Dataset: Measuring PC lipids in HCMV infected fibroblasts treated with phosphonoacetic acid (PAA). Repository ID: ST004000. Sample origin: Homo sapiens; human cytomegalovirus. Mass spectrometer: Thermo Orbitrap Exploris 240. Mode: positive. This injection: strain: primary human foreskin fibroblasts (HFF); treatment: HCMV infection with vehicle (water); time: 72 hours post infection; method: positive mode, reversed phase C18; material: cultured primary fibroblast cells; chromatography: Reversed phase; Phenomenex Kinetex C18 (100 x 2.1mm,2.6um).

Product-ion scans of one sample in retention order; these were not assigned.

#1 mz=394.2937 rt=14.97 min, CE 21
{"ms2": [[94.128, 42], [149.023, 51], [150.027, 93], [151.028, 46], [209.117, 100], [263.098, 43], [268.750, 44], [270.779, 48], [394.295, 63]]}

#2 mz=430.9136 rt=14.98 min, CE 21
{"ms2": [[57.943, 3], [60.081, 8], [64.977, 12], [75.028, 3], [158.964, 100], [214.050, 3], [258.150, 3], [273.901, 3], [330.756, 3], [430.915, 17]]}

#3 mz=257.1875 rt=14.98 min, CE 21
{"ms2": [[70.065, 1], [76.964, 1], [105.889, 1], [195.013, 4], [196.006, 1], [235.824, 1], [250.791, 1], [257.188, 100]]}

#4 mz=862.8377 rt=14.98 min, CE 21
{"ms2": [[134.947, 9], [200.201, 60], [224.178, 9], [369.352, 100], [433.848, 9], [535.359, 10], [544.768, 9], [564.476, 9]]}

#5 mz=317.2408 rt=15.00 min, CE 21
{"ms2": [[66.082, 8], [72.978, 8], [102.128, 100], [216.912, 9], [228.158, 8], [235.823, 8], [299.162, 9]]}

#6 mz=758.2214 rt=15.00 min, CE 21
{"ms2": [[123.035, 3], [149.045, 9], [184.074, 4], [221.084, 7], [225.043, 3], [239.095, 6], [281.051, 14], [295.102, 3], [299.062, 25], [341.017, 11], [355.070, 11], [359.028, 13], [415.036, 14], [429.088, 13], [468.296, 3], [503.106, 11], [678.559, 3], [758.221, 100]]}

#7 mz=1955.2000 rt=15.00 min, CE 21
{"ms2": [[384.641, 87], [436.595, 86], [753.641, 96], [755.650, 87], [880.281, 93], [1116.072, 93], [1240.350, 89], [1382.749, 83], [1448.695, 83], [1666.085, 100]]}

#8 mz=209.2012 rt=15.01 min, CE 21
{"ms2": [[149.023, 5], [167.034, 1], [209.201, 100]]}

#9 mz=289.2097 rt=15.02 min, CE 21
{"ms2": [[50.333, 10], [54.135, 10], [56.565, 11], [63.770, 13], [79.761, 13], [88.112, 100], [103.475, 12], [125.177, 11], [152.959, 15], [165.467, 13]]}

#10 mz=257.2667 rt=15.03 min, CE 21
{"ms2": [[50.910, 1], [188.907, 1], [194.009, 1], [195.012, 3], [196.006, 1], [207.081, 1], [257.267, 100]]}

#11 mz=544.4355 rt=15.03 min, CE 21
{"ms2": [[128.842, 66], [158.964, 100], [167.893, 55], [226.047, 57], [227.084, 91], [307.970, 60], [461.438, 50]]}

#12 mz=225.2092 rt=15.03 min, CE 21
{"ms2": [[57.013, 8], [88.112, 15], [100.112, 92], [102.128, 100]]}

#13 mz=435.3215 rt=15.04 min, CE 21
{"ms2": [[59.887, 21], [391.855, 21], [395.276, 22], [435.326, 100]]}

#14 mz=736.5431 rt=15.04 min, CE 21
{"ms2": [[79.958, 3], [184.895, 3], [202.090, 4], [223.993, 3], [271.955, 3], [551.328, 8], [607.391, 13], [663.456, 18], [736.542, 100]]}

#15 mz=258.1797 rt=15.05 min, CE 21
{"ms2": [[87.992, 3], [150.833, 3], [151.984, 3], [167.161, 3], [181.921, 3], [183.960, 3], [196.004, 8], [226.235, 3], [233.911, 3], [258.179, 100]]}

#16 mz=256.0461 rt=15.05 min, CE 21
{"ms2": [[125.107, 9], [174.106, 6], [194.009, 61], [256.046, 100]]}

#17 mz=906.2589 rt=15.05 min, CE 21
{"ms2": [[94.857, 16], [109.939, 15], [181.955, 16], [221.085, 18], [222.766, 15], [222.810, 16], [239.096, 18], [355.071, 40], [359.029, 15], [433.804, 15], [554.051, 15], [587.366, 16], [625.029, 20], [906.263, 100]]}

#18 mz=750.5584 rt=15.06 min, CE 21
{"ms2": [[88.112, 100], [750.558, 56]]}

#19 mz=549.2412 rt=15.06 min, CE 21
{"ms2": [[110.980, 57], [151.949, 72], [276.092, 72], [338.975, 55], [413.265, 100], [476.113, 56]]}

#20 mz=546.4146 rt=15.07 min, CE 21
{"ms2": [[59.028, 43], [64.959, 33], [80.948, 40], [156.138, 100], [207.961, 39], [214.158, 36], [233.219, 37], [246.154, 37], [297.754, 32]]}

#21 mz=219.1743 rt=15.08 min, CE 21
{"ms2": [[71.890, 2], [219.174, 100]]}

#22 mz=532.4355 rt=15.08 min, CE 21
{"ms2": [[142.123, 100], [200.157, 30], [208.101, 34], [280.142, 29], [317.072, 32]]}

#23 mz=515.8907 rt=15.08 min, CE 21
{"ms2": [[55.923, 36], [102.128, 100], [107.967, 60], [134.973, 41], [153.874, 40], [154.984, 36], [197.104, 37], [211.127, 38], [269.031, 36], [311.109, 40]]}

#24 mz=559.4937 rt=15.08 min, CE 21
{"ms2": [[76.043, 37], [78.879, 36], [88.112, 40], [158.964, 100], [170.154, 53], [239.925, 39], [252.811, 42]]}

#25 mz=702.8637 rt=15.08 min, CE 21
{"ms2": [[115.118, 40], [158.964, 100], [159.811, 47], [176.812, 43], [197.797, 41], [229.088, 45], [368.148, 51], [424.709, 51], [516.541, 48], [587.143, 61]]}

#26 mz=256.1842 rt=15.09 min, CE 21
{"ms2": [[125.107, 1], [194.009, 4], [256.184, 100]]}

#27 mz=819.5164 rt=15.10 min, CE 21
{"ms2": [[107.889, 56], [156.175, 100], [191.174, 47], [265.854, 49], [292.056, 49], [294.317, 53], [327.296, 49], [429.239, 61], [585.689, 62], [673.653, 56]]}

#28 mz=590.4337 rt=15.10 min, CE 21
{"ms2": [[82.973, 18], [102.128, 100], [137.167, 17], [319.798, 17], [590.430, 24]]}

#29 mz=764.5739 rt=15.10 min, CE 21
{"ms2": [[102.128, 100], [764.574, 36]]}

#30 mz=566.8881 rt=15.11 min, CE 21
{"ms2": [[133.984, 33], [158.964, 86], [212.215, 41], [281.295, 99], [282.279, 60], [282.299, 59], [283.282, 85], [299.307, 52], [300.309, 75], [309.328, 32], [310.310, 51], [311.314, 57], [327.337, 58], [430.914, 100], [555.772, 36]]}

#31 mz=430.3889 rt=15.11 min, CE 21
{"ms2": [[60.081, 12], [64.977, 12], [98.984, 3], [101.966, 3], [102.039, 4], [129.040, 3], [129.055, 3], [146.114, 3], [158.964, 100], [208.953, 5], [294.706, 3], [311.294, 4], [322.243, 4], [353.063, 4], [430.388, 8]]}

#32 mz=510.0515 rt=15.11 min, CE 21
{"ms2": [[114.970, 95], [129.877, 89], [160.197, 95], [169.008, 84], [336.390, 91], [443.186, 100]]}

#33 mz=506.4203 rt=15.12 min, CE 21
{"ms2": [[78.091, 48], [102.128, 73], [116.107, 100], [272.818, 51], [371.159, 54], [405.947, 51]]}

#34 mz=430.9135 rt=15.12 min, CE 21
{"ms2": [[60.081, 10], [64.977, 15], [71.909, 4], [98.984, 8], [120.157, 3], [158.964, 100], [163.120, 4], [179.966, 4], [189.176, 4], [208.974, 4], [311.295, 4], [418.944, 4], [430.916, 17]]}

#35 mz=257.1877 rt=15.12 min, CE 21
{"ms2": [[100.882, 1], [104.049, 1], [110.075, 1], [195.013, 3], [257.188, 100]]}

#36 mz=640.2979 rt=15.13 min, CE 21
{"ms2": [[71.891, 15], [97.964, 14], [102.127, 100], [103.131, 25], [154.049, 14], [332.217, 15], [453.880, 14], [538.537, 15]]}

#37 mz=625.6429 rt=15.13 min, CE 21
{"ms2": [[88.112, 100], [89.116, 16], [121.006, 15], [147.976, 16], [164.077, 16], [239.096, 16], [280.970, 16], [313.985, 16], [513.255, 41], [625.637, 48]]}

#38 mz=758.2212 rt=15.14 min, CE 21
{"ms2": [[149.045, 7], [152.832, 3], [167.055, 3], [221.084, 6], [225.043, 4], [239.095, 4], [281.051, 12], [299.061, 28], [339.332, 2], [341.018, 7], [355.070, 8], [359.029, 15], [412.220, 3], [415.037, 16], [429.088, 12], [464.560, 3], [503.106, 12], [758.222, 100]]}

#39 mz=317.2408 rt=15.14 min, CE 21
{"ms2": [[88.061, 9], [102.128, 100], [103.126, 9], [259.234, 8]]}

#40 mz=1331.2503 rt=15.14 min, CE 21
{"ms2": [[147.118, 29], [149.132, 100], [203.180, 30], [213.182, 28], [215.941, 28], [378.223, 30], [479.085, 29], [482.204, 33], [733.219, 29]]}

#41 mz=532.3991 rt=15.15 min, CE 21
{"ms2": [[142.123, 100], [231.186, 23], [318.717, 27], [362.375, 36]]}

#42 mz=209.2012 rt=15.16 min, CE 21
{"ms2": [[149.023, 5], [167.034, 1], [209.201, 100]]}

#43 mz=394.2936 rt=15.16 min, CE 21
{"ms2": [[72.921, 50], [105.084, 43], [120.909, 35], [149.024, 47], [151.028, 47], [209.118, 100], [253.847, 48], [313.297, 38], [368.711, 47]]}

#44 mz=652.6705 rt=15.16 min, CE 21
{"ms2": [[75.304, 16], [79.689, 18], [83.977, 18], [88.112, 100], [99.822, 20], [114.279, 24], [162.707, 18], [304.874, 16]]}

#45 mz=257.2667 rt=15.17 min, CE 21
{"ms2": [[68.051, 1], [76.966, 1], [195.013, 3], [196.005, 1], [214.981, 1], [217.018, 1], [257.267, 100]]}

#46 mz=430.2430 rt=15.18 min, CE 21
{"ms2": [[60.081, 10], [64.083, 5], [64.977, 13], [75.059, 4], [89.962, 4], [98.984, 8], [158.964, 100], [208.954, 6], [377.078, 4], [378.129, 4], [430.243, 50]]}

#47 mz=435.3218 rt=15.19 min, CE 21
{"ms2": [[93.008, 32], [179.822, 31], [283.094, 36], [435.325, 100]]}

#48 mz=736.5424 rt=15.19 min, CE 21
{"ms2": [[136.105, 3], [184.904, 3], [304.961, 2], [346.212, 3], [371.277, 3], [495.267, 7], [551.327, 10], [607.392, 10], [644.539, 3], [663.455, 14], [736.542, 100]]}

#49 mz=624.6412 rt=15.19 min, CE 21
{"ms2": [[66.012, 6], [80.948, 8], [88.112, 100], [221.084, 12], [239.095, 9], [268.150, 7], [281.052, 7], [295.103, 9], [412.951, 6], [470.532, 6], [537.534, 12], [565.567, 8], [624.634, 57]]}

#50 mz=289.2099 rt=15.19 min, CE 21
{"ms2": [[78.020, 9], [88.112, 100], [208.833, 9], [230.210, 10], [232.017, 10]]}

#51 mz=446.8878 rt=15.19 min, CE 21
{"ms2": [[56.820, 32], [57.117, 34], [76.556, 27], [82.411, 29], [98.655, 28], [119.366, 30], [149.024, 87], [174.938, 100], [229.609, 30], [292.845, 30]]}

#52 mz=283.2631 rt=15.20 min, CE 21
{"ms2": [[58.990, 4], [89.060, 6], [105.890, 5], [127.998, 5], [227.064, 5], [283.263, 100]]}

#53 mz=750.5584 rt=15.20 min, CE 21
{"ms2": [[88.112, 100], [750.558, 56]]}

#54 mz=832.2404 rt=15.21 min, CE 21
{"ms2": [[105.902, 5], [168.175, 7], [203.085, 26], [239.095, 7], [249.253, 6], [255.158, 6], [281.051, 8], [299.062, 18], [314.269, 6], [343.260, 5], [355.070, 51], [359.029, 6], [379.977, 5], [415.035, 6], [574.818, 5], [766.265, 6], [832.238, 100]]}

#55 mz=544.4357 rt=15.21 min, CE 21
{"ms2": [[78.034, 42], [137.958, 39], [227.084, 100], [244.232, 46], [342.650, 45], [363.265, 41]]}

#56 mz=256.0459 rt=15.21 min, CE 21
{"ms2": [[125.107, 8], [194.009, 65], [256.046, 100]]}

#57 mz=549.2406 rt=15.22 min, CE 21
{"ms2": [[61.997, 78], [75.066, 87], [100.951, 83], [121.135, 85], [291.966, 79], [306.721, 84], [413.267, 100], [446.246, 86], [466.272, 81]]}

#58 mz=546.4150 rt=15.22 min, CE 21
{"ms2": [[69.008, 55], [75.025, 55], [79.076, 56], [84.929, 55], [156.138, 100], [158.964, 68], [229.078, 76], [351.660, 67], [541.991, 55]]}

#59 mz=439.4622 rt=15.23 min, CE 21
{"ms2": [[59.926, 84], [61.052, 95], [149.060, 83], [285.255, 77], [323.168, 100], [386.832, 87]]}

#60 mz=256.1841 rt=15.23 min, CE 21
{"ms2": [[88.076, 1], [125.107, 1], [157.080, 1], [194.009, 5], [256.184, 100]]}
